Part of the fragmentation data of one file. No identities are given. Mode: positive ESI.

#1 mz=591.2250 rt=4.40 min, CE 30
60.0589[4]
96.8644[4]
289.9458[2]
450.3049[2]
493.2573[15]
511.1893[2]
511.2675[100]
511.3459[3]
529.2459[2]

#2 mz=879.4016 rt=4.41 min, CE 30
281.1535[16]
299.1638[32]
317.1753[44]
397.1322[100]
398.1348[20]
471.2740[17]
489.2857[49]
490.2897[21]
569.2423[44]
570.2458[14]

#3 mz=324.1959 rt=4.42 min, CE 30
57.5041[69]
61.5843[100]
123.7153[64]
124.7142[67]
278.3946[73]
293.6482[73]
319.7771[72]

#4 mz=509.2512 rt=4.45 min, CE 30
57.9132[3]
73.9434[3]
157.0393[4]
240.0177[3]
257.7614[3]
365.3073[3]
396.2061[3]
473.1020[4]
491.2404[39]
509.2517[100]

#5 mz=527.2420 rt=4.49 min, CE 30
96.8616[100]
96.8680[71]
125.9675[54]
157.0791[51]
206.7835[49]
311.1208[48]
332.6504[48]
465.9366[55]
482.7190[55]
527.2383[67]

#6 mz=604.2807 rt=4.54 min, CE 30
263.1429[38]
281.1540[100]
282.0406[26]
299.1634[58]
367.2821[28]
379.1211[31]
397.1348[41]
415.1425[50]
503.4108[27]
536.0966[26]

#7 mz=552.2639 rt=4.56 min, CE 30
96.8648[25]
238.1980[22]
239.1796[87]
267.1738[48]
268.3007[26]
275.8982[22]
328.7559[22]
363.0540[24]
365.1412[100]
391.2698[24]

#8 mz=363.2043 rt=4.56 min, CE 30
53.9160[50]
60.9660[100]
90.9775[82]
96.8659[77]
120.8632[53]
137.8214[61]
169.9778[60]
195.2129[59]
363.2080[79]

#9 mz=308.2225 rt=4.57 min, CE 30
74.0897[2]
81.8700[3]
95.0865[3]
96.8665[3]
109.9764[3]
273.1858[5]
290.2108[4]
308.2202[100]

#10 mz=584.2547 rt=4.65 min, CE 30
59.9985[57]
60.9545[42]
96.8644[78]
263.1432[79]
281.1538[100]
283.1697[30]
299.1650[29]
311.2011[26]
395.2581[31]
397.1329[74]

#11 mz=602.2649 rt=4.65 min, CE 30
61.0181[34]
235.1487[24]
263.1428[90]
281.1541[100]
283.1694[21]
299.1654[31]
311.1995[24]
361.1080[21]
397.1299[29]
445.3445[20]

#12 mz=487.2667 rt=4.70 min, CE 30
96.8612[12]
96.8678[16]
235.1478[22]
245.1338[9]
263.1431[100]
264.1468[25]
281.1536[22]
299.1649[11]
355.0136[10]
401.8111[9]

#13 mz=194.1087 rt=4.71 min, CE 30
57.9817[10]
58.0660[52]
96.8615[15]
96.8669[25]
135.0442[100]

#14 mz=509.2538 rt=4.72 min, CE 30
96.8653[3]
113.0921[1]
169.8564[1]
192.1837[1]
203.2139[1]
239.0720[1]
292.9817[1]
326.8099[1]
361.8165[1]
509.2517[100]

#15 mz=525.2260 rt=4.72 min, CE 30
56.9033[36]
62.0187[34]
103.0200[37]
125.0721[45]
220.0802[40]
301.2313[50]
334.7148[41]
428.2496[46]
487.0202[46]
525.2288[100]

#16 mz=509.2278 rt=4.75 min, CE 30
60.8936[100]
60.9007[64]
89.0605[54]
156.0588[48]
298.7048[56]
298.8423[46]
345.7494[44]
455.6806[53]
483.0201[54]
496.0774[52]

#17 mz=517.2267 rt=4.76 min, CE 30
96.8621[6]
96.8678[7]
237.1635[3]
239.1429[4]
247.1482[42]
265.1590[43]
283.1695[100]
345.1157[10]
363.1258[11]
401.2484[5]

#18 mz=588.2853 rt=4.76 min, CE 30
96.8624[6]
153.0915[4]
237.1638[4]
239.1427[5]
247.1481[32]
265.1588[44]
283.1694[100]
345.1165[5]
363.1267[15]
401.2453[5]

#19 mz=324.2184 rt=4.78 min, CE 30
55.0576[9]
81.0194[24]
83.9082[8]
83.9138[12]
128.8702[12]
184.8869[9]
236.1258[90]
250.1419[100]
254.1201[10]

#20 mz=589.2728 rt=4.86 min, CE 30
235.1484[27]
236.1516[41]
246.1358[30]
263.1436[54]
264.1467[100]
281.1545[32]
282.1573[66]
363.1094[29]
364.1115[42]
400.2355[51]

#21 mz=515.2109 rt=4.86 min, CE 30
109.1017[6]
235.1483[83]
237.1638[16]
245.1327[23]
263.1432[100]
271.1482[5]
281.1539[97]
289.1588[7]
361.1106[82]
399.2322[13]

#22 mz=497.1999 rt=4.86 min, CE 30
205.1014[2]
231.1164[3]
245.1328[60]
246.1407[8]
263.1432[2]
399.2323[100]
417.2428[16]
497.1999[6]

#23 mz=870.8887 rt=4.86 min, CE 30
235.1485[61]
263.1434[86]
281.1540[88]
282.1573[17]
299.1646[30]
361.1108[100]
362.1141[21]
399.2325[36]
417.2434[25]
497.1999[26]

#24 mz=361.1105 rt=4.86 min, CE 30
96.8637[2]
194.1089[2]
230.1088[2]
237.1640[73]
239.1426[3]
245.1325[6]
263.1433[95]
281.1538[100]
361.1105[7]

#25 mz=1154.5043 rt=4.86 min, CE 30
235.1483[61]
245.1326[14]
263.1433[85]
281.1538[100]
299.1644[33]
361.1106[97]
389.2474[10]
399.2322[44]
417.2426[24]
497.1999[25]

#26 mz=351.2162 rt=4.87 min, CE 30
190.2060[10]
277.8284[11]
336.8692[8]
351.2146[100]

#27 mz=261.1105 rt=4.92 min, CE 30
53.9811[5]
73.9292[6]
75.0719[5]
96.8606[10]
96.8666[16]
120.9841[6]
135.0035[6]
170.9910[5]
177.1303[6]
261.1097[100]

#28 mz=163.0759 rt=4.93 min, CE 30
105.0340[100]
163.0755[39]

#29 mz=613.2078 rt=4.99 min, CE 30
92.9806[5]
142.9388[69]
247.1481[10]
265.1594[13]
283.1699[25]
319.1047[6]
454.2313[6]
493.2568[33]
515.2343[6]
613.2084[100]

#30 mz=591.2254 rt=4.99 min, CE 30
52.9166[3]
96.8667[8]
162.1335[3]
172.8342[3]
221.2755[4]
370.7226[4]
475.2520[3]
493.2556[23]
511.2673[100]
527.7937[4]

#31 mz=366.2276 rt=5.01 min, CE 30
180.0999[100]
236.1266[30]
280.1533[45]
364.2097[18]
366.2263[39]

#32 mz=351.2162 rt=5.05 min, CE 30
51.9227[3]
67.9608[3]
90.9769[3]
96.8660[5]
101.0604[8]
212.0842[3]
223.0583[3]
248.2161[3]
345.3807[3]
351.2146[100]

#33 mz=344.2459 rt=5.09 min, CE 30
81.0707[34]
83.0864[64]
89.0602[51]
95.0863[54]
109.1019[100]
111.0812[46]
113.0969[41]
139.0752[38]
156.1024[44]
257.1010[34]

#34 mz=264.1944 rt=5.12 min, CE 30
96.8651[8]
117.0603[6]
147.8473[5]
177.9464[5]
264.1941[100]

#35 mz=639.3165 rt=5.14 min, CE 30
60.8963[1]
71.0355[5]
96.8635[1]
149.9342[1]
240.2790[1]
274.7455[1]
352.0880[1]
416.3806[1]
541.9928[1]
639.3160[100]

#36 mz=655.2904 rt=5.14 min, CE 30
60.0711[10]
96.8632[11]
96.8683[7]
353.7015[8]
473.9803[7]
495.9107[8]
499.7975[7]
508.2414[7]
583.8010[7]
655.2903[100]

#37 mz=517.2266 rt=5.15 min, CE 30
96.8638[7]
109.1014[7]
171.0807[16]
183.0803[6]
223.1480[11]
237.1638[11]
265.1589[100]
283.1702[5]
363.1266[23]
401.2467[6]

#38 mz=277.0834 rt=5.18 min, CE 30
54.4877[51]
61.5811[100]
89.0283[52]
101.1422[50]
123.7845[47]
178.7414[52]
192.1708[61]
212.6796[48]

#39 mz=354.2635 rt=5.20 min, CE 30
60.0487[6]
60.0519[5]
96.8641[6]
99.0138[2]
354.2624[100]

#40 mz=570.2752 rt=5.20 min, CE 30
96.8634[17]
171.0806[14]
183.0804[11]
197.0968[8]
223.1479[6]
237.1641[12]
247.1480[8]
265.1588[100]
363.1263[58]
401.2479[10]

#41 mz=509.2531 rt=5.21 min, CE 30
53.9182[2]
54.0228[2]
96.8641[6]
221.9171[2]
231.0994[10]
266.0822[2]
357.2039[7]
472.7267[2]
509.2515[100]

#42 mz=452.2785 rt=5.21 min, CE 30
96.8624[12]
157.1018[6]
171.0805[21]
183.0805[12]
247.1485[12]
263.1427[9]
265.1590[100]
399.2355[7]
446.0159[6]
447.9037[6]

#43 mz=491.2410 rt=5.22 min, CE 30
94.9000[4]
188.7908[4]
222.2090[4]
289.3571[4]
315.8504[5]
338.8009[4]
390.9427[4]
491.2412[100]

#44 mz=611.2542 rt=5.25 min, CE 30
140.0683[11]
235.1483[38]
237.1634[12]
245.1330[23]
263.1433[100]
281.1537[74]
289.1586[9]
299.1648[31]
361.1107[28]
399.2331[27]

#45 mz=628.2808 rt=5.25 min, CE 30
64.9367[12]
235.1483[46]
237.1642[15]
245.1329[21]
263.1432[100]
281.1536[74]
299.1643[42]
361.1102[46]
399.2319[35]
453.2677[12]

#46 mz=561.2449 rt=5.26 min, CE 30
90.9775[6]
117.0103[4]
467.0805[4]
493.2565[100]

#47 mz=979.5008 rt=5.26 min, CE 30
491.2411[19]
493.2559[30]
509.2435[100]
562.3792[8]
584.1982[10]
705.4062[8]
728.7862[8]
784.2280[10]
906.6454[8]
955.8609[8]

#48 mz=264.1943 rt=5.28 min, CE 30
60.9728[9]
111.1096[8]
123.1484[8]
144.9131[10]
220.0233[8]
228.9390[9]
264.1940[100]

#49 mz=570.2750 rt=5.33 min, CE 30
171.0806[18]
183.0810[6]
197.0966[6]
223.1483[8]
237.1639[13]
247.1481[6]
265.1590[100]
363.1264[47]
401.2482[9]
499.2159[5]

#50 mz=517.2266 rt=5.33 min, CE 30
171.0806[16]
183.0810[7]
223.1481[12]
237.1640[13]
247.1483[8]
250.1351[6]
265.1589[100]
283.1696[5]
363.1264[21]
401.2478[6]

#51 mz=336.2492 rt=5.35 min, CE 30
59.9829[1]
96.8631[1]
336.2516[100]

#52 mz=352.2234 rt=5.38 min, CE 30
60.0598[12]
81.0193[16]
94.0271[15]
96.8657[9]
194.1158[19]
210.1104[100]
220.1311[18]
278.1732[16]
292.1897[35]
306.2047[32]

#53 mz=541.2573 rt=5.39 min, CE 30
60.8885[100]
86.8997[63]
119.1503[67]
168.9991[60]
225.8048[59]
295.0655[56]
331.7577[63]
342.0157[62]
395.9367[62]
541.2552[77]

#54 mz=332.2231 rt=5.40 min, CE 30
57.0710[8]
67.0552[6]
95.0864[8]
96.8653[5]
109.1017[5]
135.1173[6]
139.1124[5]
173.1172[7]
187.1326[5]
332.2204[100]

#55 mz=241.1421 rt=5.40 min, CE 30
58.0661[15]
60.0778[30]
81.0708[15]
90.9774[15]
95.0863[16]
96.8652[30]
109.1016[17]
181.1225[26]
223.1695[15]
241.1415[100]

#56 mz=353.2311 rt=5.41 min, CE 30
80.9480[9]
337.1439[8]
340.4105[10]
353.2305[100]

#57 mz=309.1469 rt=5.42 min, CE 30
59.0501[3]
59.9413[1]
60.0669[4]
60.9012[2]
61.0878[2]
90.9773[2]
96.8650[3]
155.0278[1]
160.1438[1]
309.1464[100]

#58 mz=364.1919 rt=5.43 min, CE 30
54.9048[34]
60.0610[74]
60.0642[100]
60.8951[41]
80.9487[42]
96.8641[67]
276.1042[33]

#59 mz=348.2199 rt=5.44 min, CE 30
60.0784[2]
96.8648[3]
120.0110[1]
178.0843[5]
207.1480[1]
278.2088[2]
298.8951[1]
323.0811[1]
330.2045[3]
348.2155[100]

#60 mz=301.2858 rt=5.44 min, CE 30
240.2326[100]
301.2858[3]

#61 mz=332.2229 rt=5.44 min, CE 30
68.0802[4]
135.0035[4]
326.7594[5]
332.2201[100]

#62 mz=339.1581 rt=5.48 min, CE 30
60.8982[10]
96.8651[9]
109.1016[6]
143.8389[6]
148.9827[6]
198.9578[6]
234.8372[7]
304.6732[6]
325.2874[7]
339.1570[100]

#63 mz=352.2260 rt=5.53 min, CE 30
81.0194[22]
94.0272[11]
179.1036[10]
210.1106[47]
220.1314[28]
264.1574[21]
278.1733[100]
292.1895[42]
306.2066[14]
334.2356[13]

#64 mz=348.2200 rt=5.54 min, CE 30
74.0195[2]
229.1437[3]
348.2155[100]

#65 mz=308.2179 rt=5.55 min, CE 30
90.9773[5]
121.0666[4]
194.1159[5]
206.1196[4]
273.1848[5]
277.9402[4]
291.1952[12]
308.2206[100]

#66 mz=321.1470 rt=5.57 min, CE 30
59.9802[13]
75.0915[3]
96.8663[6]
97.0421[3]
172.0088[4]
184.8894[9]
193.8626[4]
229.0535[3]
312.3026[4]
321.1467[100]

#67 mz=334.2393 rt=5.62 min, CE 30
96.8629[2]
96.8684[2]
131.8991[1]
165.1566[1]
215.1286[4]
222.1476[2]
224.1263[10]
252.1577[2]
316.2258[5]
334.2360[100]

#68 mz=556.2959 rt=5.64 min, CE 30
74.0059[35]
96.8617[39]
96.8668[56]
157.1018[65]
197.1325[56]
209.1326[39]
223.1479[41]
237.1622[36]
251.1796[73]
405.2801[100]

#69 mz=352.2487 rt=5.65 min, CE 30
81.0194[30]
94.0270[16]
194.1161[9]
205.1443[6]
220.1315[7]
224.1263[31]
264.1579[12]
278.1733[97]
334.2361[7]
352.2466[100]

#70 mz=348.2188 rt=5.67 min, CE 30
79.9242[5]
81.0192[4]
96.8632[8]
109.1018[7]
321.8763[6]
348.2155[100]

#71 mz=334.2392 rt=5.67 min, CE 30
96.8645[1]
194.1156[1]
206.1157[9]
210.1092[2]
215.1278[1]
222.1470[8]
224.1263[31]
228.0772[1]
316.2250[1]
334.2361[100]

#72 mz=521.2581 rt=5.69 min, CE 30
61.0241[10]
155.0856[14]
157.1013[7]
159.1174[8]
183.1169[7]
251.1796[100]
269.1898[29]
287.2008[11]
349.1465[19]
367.1575[39]

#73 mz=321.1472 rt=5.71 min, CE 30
64.9782[8]
96.8646[15]
111.8665[8]
140.9879[7]
163.1735[7]
173.1825[8]
173.8631[8]
184.8895[18]
204.2073[7]
321.1464[100]

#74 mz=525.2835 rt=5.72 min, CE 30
96.8646[7]
98.0752[4]
237.2417[4]
304.0322[4]
369.8989[4]
419.8707[4]
423.6644[4]
465.0501[5]
470.0297[4]
525.2834[100]

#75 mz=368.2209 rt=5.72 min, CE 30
81.0193[63]
101.0608[39]
116.0673[35]
131.0608[33]
148.1692[34]
180.1000[100]
206.1154[57]
220.1308[69]
280.1526[46]
290.1740[34]

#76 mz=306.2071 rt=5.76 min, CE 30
90.9774[8]
107.9675[8]
145.1300[3]
188.7759[3]
202.7928[3]
306.2046[100]

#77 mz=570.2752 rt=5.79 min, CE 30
109.1019[63]
155.1066[100]
246.1004[46]
304.2977[44]
365.8551[42]
401.2493[82]
423.4626[45]
502.7129[44]
504.9507[44]
530.5034[49]

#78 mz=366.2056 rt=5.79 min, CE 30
96.8646[100]
107.8682[49]
239.1066[55]
276.8281[53]
292.1525[66]
335.7940[59]

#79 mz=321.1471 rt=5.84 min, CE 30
59.9746[2]
60.0691[4]
60.8983[3]
60.9580[2]
64.9783[2]
96.8648[4]
173.0578[2]
184.8893[5]
205.2639[2]
321.1466[100]

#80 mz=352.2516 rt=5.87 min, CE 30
59.9806[5]
81.0194[6]
94.0271[20]
108.0430[7]
151.0975[8]
166.0841[5]
180.1003[15]
194.1156[5]
236.1262[100]
352.2467[24]

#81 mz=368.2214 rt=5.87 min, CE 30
81.0194[100]
94.0269[38]
148.8080[36]
166.0843[48]
206.1157[54]
220.1312[34]
229.8811[31]
252.1019[64]
280.1534[53]
357.8163[35]

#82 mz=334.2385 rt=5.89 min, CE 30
96.8619[1]
96.8660[2]
137.1496[1]
194.1163[6]
208.1313[1]
215.1283[3]
220.1319[2]
279.0156[1]
316.2269[2]
334.2360[100]

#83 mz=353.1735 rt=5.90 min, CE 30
64.9788[6]
90.9772[6]
96.8641[6]
107.9514[5]
253.2542[5]
300.2912[6]
312.0778[5]
333.7145[5]
350.7353[6]
353.1729[100]

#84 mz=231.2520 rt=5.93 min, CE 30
58.0661[33]
59.0695[9]
62.0611[7]
96.8617[4]
96.8672[4]
115.1082[3]
144.9243[3]
147.8318[3]
213.2408[5]
231.2516[100]

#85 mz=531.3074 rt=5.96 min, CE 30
60.0565[4]
96.8630[11]
235.1479[11]
245.1322[10]
249.1308[3]
263.1433[100]
263.1712[4]
281.1540[11]
289.1591[6]
399.2326[6]

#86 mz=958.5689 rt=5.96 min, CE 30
235.1484[9]
245.1327[7]
263.1433[100]
281.1539[10]
289.1589[6]
399.2324[12]
417.2430[4]

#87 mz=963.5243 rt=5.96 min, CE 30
493.2565[100]

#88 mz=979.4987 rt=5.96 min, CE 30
96.8635[2]
509.2308[100]

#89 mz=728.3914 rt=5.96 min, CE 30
493.2566[100]
494.2599[19]

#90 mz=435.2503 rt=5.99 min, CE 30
125.0601[4]
171.0807[6]
213.1275[4]
221.0965[4]
245.1328[9]
248.1198[4]
263.1433[100]
281.1539[23]
289.1587[8]
435.2531[6]

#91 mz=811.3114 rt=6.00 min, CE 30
64.9074[11]
96.0518[12]
96.8651[22]
124.1641[11]
127.8480[11]
178.9652[11]
315.3410[13]
425.1373[100]
618.8170[14]
750.9050[13]

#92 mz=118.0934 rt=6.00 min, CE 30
58.0661[78]
59.0739[100]

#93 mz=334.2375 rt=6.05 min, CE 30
59.9922[2]
96.8643[2]
193.8352[1]
194.1159[3]
201.1406[1]
215.1282[1]
220.1321[1]
234.1467[2]
245.0075[1]
334.2361[100]

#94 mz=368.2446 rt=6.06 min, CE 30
60.8912[7]
81.0195[100]
94.0271[24]
165.1133[18]
180.1001[9]
194.1157[9]
220.1316[9]
248.1259[10]
266.1372[82]
334.2364[23]

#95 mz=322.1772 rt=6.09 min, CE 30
50.3582[71]
60.3793[98]
60.3819[93]
63.6371[91]
66.3832[75]
96.8638[100]
111.1996[72]
115.3550[77]
148.7722[84]
294.9027[77]

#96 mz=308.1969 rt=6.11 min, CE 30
73.9756[58]
90.9777[69]
96.8662[100]
99.0812[83]
191.9946[52]
217.0097[55]
219.9934[54]
291.1949[78]
294.2895[64]
304.1786[60]

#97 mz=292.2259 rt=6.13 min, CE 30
57.0709[1]
127.1116[1]
149.0965[1]
179.1439[1]
247.2066[1]
275.2011[1]
292.2253[100]

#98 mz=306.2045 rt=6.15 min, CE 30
60.8921[1]
90.9773[3]
96.8653[1]
107.9674[2]
170.0376[1]
180.0998[2]
194.1156[2]
224.0454[1]
290.9274[1]
306.2047[100]

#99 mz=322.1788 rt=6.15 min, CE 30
59.9828[100]
92.8855[41]
96.8654[88]
137.9299[38]
162.9565[43]
241.7349[41]
259.1711[55]

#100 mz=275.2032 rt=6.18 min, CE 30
96.8642[43]
105.0706[41]
119.0860[56]
121.1017[41]
135.0808[65]
145.1012[41]
157.1018[64]
159.1168[62]
173.1327[100]
275.2002[70]
